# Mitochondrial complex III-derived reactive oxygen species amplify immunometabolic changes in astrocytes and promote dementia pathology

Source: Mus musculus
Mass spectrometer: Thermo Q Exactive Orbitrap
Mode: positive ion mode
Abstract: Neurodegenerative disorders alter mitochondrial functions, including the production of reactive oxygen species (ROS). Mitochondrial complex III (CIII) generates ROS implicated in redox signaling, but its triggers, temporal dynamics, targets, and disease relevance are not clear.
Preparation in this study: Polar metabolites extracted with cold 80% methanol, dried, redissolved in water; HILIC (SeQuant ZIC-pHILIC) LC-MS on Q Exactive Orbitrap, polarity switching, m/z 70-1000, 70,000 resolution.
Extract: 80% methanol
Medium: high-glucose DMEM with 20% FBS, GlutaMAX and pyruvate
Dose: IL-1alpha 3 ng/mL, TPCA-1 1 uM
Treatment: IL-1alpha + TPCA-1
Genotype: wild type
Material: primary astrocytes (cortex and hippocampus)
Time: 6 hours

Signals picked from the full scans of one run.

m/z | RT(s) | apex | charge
127.025 | 630 | 8.4e5 | -
721.053 | 630 | 8.2e5 | -
554.055 | 630 | 6.7e5 | -
293.145 | 630 | 5.9e5 | -
398.032 | 630 | 5.4e5 | -
773.075 | 630 | 4.7e5 | -
130.050 | 631 | 3.8e8 | 1
131.053 | 631 | 2.1e7 | 1
169.058 | 631 | 3.0e6 | -
338.049 | 631 | 2.8e6 | -
340.046 | 631 | 2.6e6 | -
178.071 | 631 | 1.8e6 | -
336.052 | 631 | 1.5e6 | -
148.003 | 631 | 1.3e6 | -
177.043 | 631 | 8.9e5 | -
391.052 | 631 | 8.3e5 | -
442.058 | 631 | 6.6e5 | -
225.053 | 631 | 6.2e5 | -
274.091 | 631 | 6.0e5 | -
292.102 | 631 | 4.9e5 | -
144.982 | 633 | 6.6e5 | -
101.071 | 634 | 7.8e6 | -
104.070 | 634 | 1.9e6 | -
147.091 | 634 | 5.1e5 | -
147.065 | 635 | 8.4e5 | -
310.112 | 636 | 1.5e6 | 1
104.107 | 639 | 2.1e6 | -
136.061 | 639 | 2.0e6 | 1
170.057 | 639 | 9.5e5 | -
184.073 | 639 | 9.2e5 | -
179.040 | 639 | 8.2e5 | -
114.066 | 639 | 8.0e5 | -
194.009 | 639 | 5.9e5 | -
169.985 | 639 | 5.3e5 | -
318.129 | 643 | 1.0e6 | 1
76.039 | 644 | 1.2e7 | -
266.123 | 644 | 5.4e5 | -
133.060 | 646 | 6.3e6 | 1
117.066 | 646 | 1.1e6 | -
180.086 | 646 | 6.1e5 | -
132.065 | 646 | 5.4e5 | -
163.071 | 647 | 2.6e6 | -
106.050 | 648 | 1.6e7 | -
664.115 | 648 | 4.9e6 | 1
332.561 | 648 | 4.3e6 | 2
686.097 | 648 | 6.1e5 | 1
76.039 | 649 | 2.7e7 | 1
123.055 | 649 | 2.5e6 | 1
309.128 | 650 | 3.3e7 | 1
216.063 | 650 | 2.3e7 | 1
227.113 | 650 | 1.3e7 | 1
118.086 | 650 | 1.1e7 | -
118.061 | 650 | 9.1e6 | 1
284.079 | 650 | 3.8e6 | 1
117.066 | 650 | 2.7e6 | 1
104.070 | 650 | 1.8e6 | -
198.052 | 650 | 1.0e6 | -
150.076 | 650 | 7.7e5 | -
188.066 | 650 | 5.6e5 | -
249.095 | 650 | 5.1e5 | -
291.118 | 652 | 6.7e5 | -
453.100 | 652 | 6.3e5 | -
254.018 | 652 | 5.5e5 | -
418.192 | 653 | 4.8e5 | -
83.060 | 655 | 4.7e6 | -
431.118 | 655 | 1.2e6 | -
238.044 | 656 | 5.9e6 | 1
331.110 | 656 | 3.8e6 | 1
88.039 | 656 | 3.4e6 | 1
169.058 | 656 | 2.1e6 | 1
162.076 | 656 | 1.6e6 | 1
365.104 | 656 | 1.3e6 | 1
84.044 | 656 | 1.2e6 | -
260.026 | 656 | 9.8e5 | -
117.066 | 656 | 9.8e5 | -
114.091 | 656 | 9.6e5 | -
150.013 | 656 | 9.1e5 | -
347.084 | 656 | 7.1e5 | 1
272.079 | 656 | 6.1e5 | -
106.050 | 658 | 9.3e7 | 1
156.076 | 658 | 4.2e7 | 1
399.143 | 658 | 2.6e7 | 1
212.095 | 658 | 9.4e6 | 1
258.109 | 658 | 3.3e6 | 1
107.053 | 658 | 3.0e6 | -
104.070 | 658 | 2.0e6 | -
110.071 | 658 | 1.0e6 | 1
89.107 | 658 | 8.5e5 | -
164.091 | 658 | 6.8e5 | -
98.071 | 658 | 6.6e5 | -
147.071 | 658 | 6.4e5 | -
298.096 | 658 | 6.2e5 | 1
171.112 | 658 | 5.9e5 | -
175.119 | 658 | 5.8e5 | -
176.103 | 659 | 2.2e7 | 1
159.076 | 659 | 7.1e6 | 1
198.084 | 659 | 3.4e6 | 1
152.047 | 659 | 1.1e6 | -
260.073 | 659 | 8.7e5 | 1
760.583 | 659 | 8.2e5 | 1
214.058 | 659 | 7.3e5 | -
194.084 | 659 | 6.3e5 | 1
250.093 | 659 | 6.3e5 | -
119.089 | 659 | 6.1e5 | -
340.027 | 659 | 5.2e5 | -
262.050 | 660 | 1.9e7 | 1
238.091 | 660 | 8.5e5 | -
241.129 | 660 | 4.8e5 | -
399.130 | 661 | 8.3e5 | -
79.021 | 661 | 5.3e5 | -
123.055 | 663 | 1.2e6 | -
114.091 | 663 | 8.3e5 | -
81.045 | 663 | 7.9e5 | -
348.069 | 663 | 4.8e5 | -
206.055 | 665 | 3.4e6 | 1
184.066 | 665 | 1.9e6 | -
389.121 | 665 | 1.4e6 | 1
582.209 | 665 | 9.8e5 | 1
184.062 | 665 | 8.6e5 | -
148.060 | 665 | 7.2e5 | -
251.069 | 665 | 7.0e5 | 1
286.590 | 665 | 6.1e5 | 2
427.105 | 666 | 2.8e6 | 1
550.204 | 666 | 8.9e5 | 1
395.160 | 666 | 7.5e5 | 1
378.124 | 666 | 6.2e5 | 2
242.126 | 666 | 5.2e5 | -
184.073 | 667 | 3.3e8 | 1
367.138 | 667 | 7.4e7 | 1
185.070 | 667 | 1.0e6 | -
268.102 | 667 | 7.4e5 | 1
125.000 | 667 | 7.4e5 | -
104.107 | 667 | 7.3e5 | -
184.080 | 669 | 2.3e6 | -
339.107 | 672 | 8.9e5 | 1
185.070 | 672 | 7.9e5 | -
83.060 | 673 | 5.5e6 | 1
491.156 | 673 | 3.9e6 | 1
513.139 | 673 | 1.7e6 | 1
156.042 | 673 | 6.8e5 | -
428.178 | 673 | 6.7e5 | 1
219.097 | 674 | 1.1e6 | 1
81.045 | 674 | 1.0e6 | -
245.113 | 675 | 1.4e6 | 1
90.055 | 675 | 1.1e6 | -
308.090 | 677 | 9.0e7 | 1
250.047 | 677 | 1.1e6 | 1
179.048 | 677 | 8.2e5 | -
561.196 | 677 | 5.5e5 | 1
615.173 | 678 | 1.9e6 | 1
84.044 | 680 | 1.1e6 | -
276.118 | 680 | 9.4e5 | -
637.157 | 680 | 7.9e5 | -
306.129 | 681 | 8.1e6 | 1
175.071 | 681 | 9.7e5 | -
120.065 | 683 | 1.8e6 | -
329.091 | 683 | 7.8e5 | 1
330.072 | 684 | 8.1e6 | 1
84.044 | 684 | 2.4e6 | 1
328.111 | 684 | 1.3e6 | 1
346.046 | 684 | 1.1e6 | 1
249.107 | 685 | 1.7e7 | 1
156.076 | 685 | 1.1e7 | 1
102.055 | 685 | 4.4e6 | -
335.063 | 685 | 6.5e5 | 1
171.076 | 686 | 3.4e6 | 1
163.132 | 686 | 3.2e6 | -
116.070 | 686 | 1.2e6 | -
271.089 | 686 | 9.9e5 | 1
282.118 | 686 | 5.6e5 | 1
148.060 | 687 | 2.2e8 | 1
130.050 | 687 | 3.0e7 | 1
149.063 | 687 | 1.3e7 | 1
317.082 | 687 | 6.0e5 | 1
131.053 | 689 | 1.7e6 | -
212.095 | 690 | 3.7e6 | -
231.097 | 690 | 1.0e6 | -
435.127 | 690 | 6.4e5 | 1
288.074 | 691 | 2.7e6 | 1
310.056 | 691 | 8.4e5 | -
98.060 | 691 | 5.0e5 | -
449.142 | 693 | 5.0e5 | 1
162.076 | 694 | 1.1e8 | 1
144.065 | 694 | 1.3e7 | 1
116.070 | 694 | 3.5e6 | 1
185.092 | 694 | 7.3e5 | 1
184.058 | 696 | 1.3e6 | 1
98.071 | 697 | 7.1e5 | -
88.039 | 698 | 8.2e5 | 1
134.045 | 702 | 1.6e7 | 1
88.039 | 702 | 1.0e6 | 1
116.034 | 702 | 5.3e5 | -
298.100 | 703 | 6.7e5 | 1
276.118 | 704 | 5.7e6 | 1
83.060 | 705 | 2.7e6 | -
275.052 | 708 | 2.2e6 | 1
297.034 | 708 | 5.0e5 | 1
205.082 | 710 | 9.6e6 | 1
104.070 | 710 | 1.5e6 | -
177.061 | 710 | 4.7e5 | -
